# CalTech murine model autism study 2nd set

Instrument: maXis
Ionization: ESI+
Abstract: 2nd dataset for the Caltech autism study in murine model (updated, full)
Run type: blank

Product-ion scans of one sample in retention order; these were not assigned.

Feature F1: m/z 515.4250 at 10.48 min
M/Z: 368.285, 513.363, 359.281, 515.431, 368.795, 221.149, 350.278, 359.241, 359.790, 369.288, 233.138, 496.331, 371.231, 254.153, 331.165, 341.678, 349.168, 352.024, 359.974, 81.070, 344.425, 223.151, 359.743, 482.495, 118.984, 351.288, 377.793, 409.098
intensity: 1000, 794, 750, 706, 478, 375, 326, 277, 277, 272, 228, 205, 174, 170, 156, 156, 156, 156, 156, 147, 147, 143, 143, 143, 138, 138, 138, 134

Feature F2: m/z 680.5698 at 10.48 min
M/Z: 353.285, 354.290, 515.431, 515.926, 368.289, 359.784, 359.284, 369.286, 368.787, 350.278
intensity: 1000, 183, 116, 103, 100, 49, 42, 34, 30, 28

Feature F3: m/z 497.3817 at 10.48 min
M/Z: 497.380, 475.409, 368.290, 331.226, 291.210, 245.996, 340.264, 405.279, 140.069, 184.065, 270.945, 336.266, 495.337, 495.382, 351.229, 232.955, 254.255, 265.821, 361.308, 87.043, 200.083, 234.057, 386.124, 396.863, 451.080, 139.028, 221.074, 353.065
intensity: 1000, 86, 71, 56, 53, 47, 47, 47, 46, 46, 44, 44, 44, 44, 42, 37, 37, 37, 37, 36, 36, 36, 36, 36, 34, 32, 32, 32

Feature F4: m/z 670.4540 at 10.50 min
M/Z: 670.459, 667.979, 171.013, 668.490, 644.588, 117.094, 659.967, 507.437, 215.146, 172.015, 391.305, 645.588, 557.292, 389.268, 509.456, 507.938, 643.600, 609.614, 511.784, 137.009, 186.125, 659.471, 244.169, 360.784, 660.482, 175.119, 349.271, 393.308
intensity: 1000, 151, 114, 79, 70, 67, 59, 51, 50, 39, 35, 25, 24, 24, 24, 23, 23, 22, 22, 21, 21, 21, 21, 21, 20, 20, 19, 19

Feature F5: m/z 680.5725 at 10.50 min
M/Z: 353.285, 354.285, 515.427, 368.286, 515.926, 516.425, 359.283, 368.786, 359.783, 242.148, 535.944, 353.223
intensity: 1000, 219, 140, 128, 114, 83, 60, 43, 31, 31, 26, 22

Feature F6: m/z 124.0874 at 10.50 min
M/Z: 124.085, 114.020, 90.020, 82.925, 88.021, 109.038, 102.955, 120.962
intensity: 1000, 117, 113, 87, 83, 83, 73, 70

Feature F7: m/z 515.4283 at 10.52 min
M/Z: 368.287, 513.372, 359.779, 359.277, 492.415, 515.428, 368.789, 233.144, 364.153, 171.010, 327.670, 492.915, 345.277, 382.295, 360.772, 81.031, 193.202, 377.291, 198.137, 350.273, 212.132, 273.937, 230.966, 473.215, 195.942, 512.869, 140.067, 155.132
intensity: 1000, 507, 444, 265, 255, 252, 235, 222, 146, 136, 136, 132, 126, 119, 113, 109, 109, 109, 106, 106, 103, 99, 96, 96, 93, 93, 89, 89

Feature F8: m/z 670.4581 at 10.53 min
M/Z: 670.457, 668.485, 667.980, 171.015, 644.597, 175.132, 233.176, 659.469, 507.944, 659.974, 391.307, 117.091, 645.585, 121.011, 392.309, 508.430, 155.005, 501.901, 646.593, 137.009, 508.952, 81.030, 668.813, 139.014, 99.082, 351.799, 502.907, 404.989
intensity: 1000, 188, 179, 91, 90, 61, 61, 57, 56, 51, 43, 41, 39, 31, 31, 30, 29, 29, 25, 24, 24, 22, 22, 21, 20, 20, 20, 18

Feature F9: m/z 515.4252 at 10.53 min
M/Z: 513.367, 515.424, 368.789, 359.282, 368.291, 212.146, 252.150, 242.146, 369.287, 237.732, 323.738, 239.103, 368.361, 377.257, 512.368, 197.037, 293.110, 221.139, 493.755, 93.075, 208.912, 235.000, 242.126, 267.145, 481.364, 201.058, 498.267, 185.144
intensity: 1000, 957, 754, 629, 504, 306, 228, 220, 216, 207, 190, 172, 172, 164, 155, 151, 151, 147, 147, 142, 142, 142, 142, 142, 138, 134, 134, 129

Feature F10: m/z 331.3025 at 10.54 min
M/Z: 331.303, 313.284, 314.299, 131.087, 148.083, 329.271, 117.070, 180.906, 275.111, 149.064, 329.171, 250.191, 283.904, 295.229, 318.658, 250.106, 150.955, 151.096, 312.327
intensity: 1000, 264, 139, 117, 113, 113, 104, 100, 100, 95, 95, 91, 87, 87, 87, 82, 78, 69, 69

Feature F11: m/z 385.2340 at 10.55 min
M/Z: 385.237, 383.272, 338.344, 360.805, 152.080, 351.297, 138.970, 351.804, 382.357, 109.103, 239.116, 345.691, 363.803, 249.987, 383.010, 383.129, 117.048, 338.309, 339.338, 131.089, 297.181, 303.298, 364.992, 361.293, 241.122, 320.958, 323.197, 360.301
intensity: 1000, 249, 206, 137, 107, 102, 81, 74, 74, 71, 64, 64, 64, 59, 59, 59, 56, 56, 56, 53, 53, 53, 53, 48, 46, 46, 46, 46

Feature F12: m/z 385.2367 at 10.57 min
M/Z: 385.234, 383.322, 383.287, 383.186, 383.347, 383.235, 243.984, 143.012, 190.908, 338.330, 339.267, 99.114, 119.068, 360.301, 363.867, 336.929, 85.103, 361.311, 177.008, 339.347, 360.796, 361.817, 366.354, 267.084, 157.032, 272.075, 249.901, 247.010
intensity: 1000, 209, 189, 175, 145, 115, 101, 98, 98, 98, 98, 91, 84, 84, 84, 81, 77, 77, 74, 74, 74, 74, 74, 71, 64, 61, 54, 51
